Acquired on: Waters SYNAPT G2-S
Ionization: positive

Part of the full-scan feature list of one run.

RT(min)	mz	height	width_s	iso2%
9.57	182.959	4.6e2	14	-
9.57	239.158	3.0e2	9	-
9.57	130.963	2.6e2	9	-
9.57	261.188	2.2e2	14	-
9.57	142.981	2.1e2	15	-
9.57	225.909	2.1e2	19	-
9.57	77.031	2.1e2	11	-
9.57	138.984	1.9e2	25	-
9.57	138.972	1.9e2	16	-
9.57	232.886	1.3e2	20	-
9.59	182.187	4.2e2	14	-
9.59	139.105	2.5e2	24	-
9.59	295.151	1.9e2	12	-
9.59	247.167	1.2e2	15	-
9.61	284.237	3.8e2	17	-
9.61	133.058	3.3e2	33	-
9.61	151.917	2.3e2	22	-
9.61	223.128	2.2e2	13	-
9.61	236.937	2.1e2	13	-
9.61	187.121	2.0e2	24	-
9.61	155.066	1.6e2	11	-
9.61	413.140	1.4e2	10	-
9.61	285.094	1.3e2	12	-
9.63	453.198	3.5e2	8	-
9.63	179.058	2.7e2	12	-
9.63	185.110	2.6e2	14	-
9.63	295.194	2.5e2	20	-
9.63	399.207	2.0e2	10	-
9.63	135.986	1.5e2	18	-
9.63	101.943	1.2e2	11	-
9.68	147.111	2.7e2	33	-
9.68	505.346	2.5e2	6	-
9.68	111.037	2.0e2	10	-
9.68	265.140	1.6e2	37	-
9.69	339.179	4.0e2	5	-
9.69	119.079	3.1e2	22	-
9.69	309.205	2.2e2	9	-
9.69	317.050	1.8e2	13	-
9.69	201.143	1.5e2	22	-
9.72	228.194	4.4e2	7	-
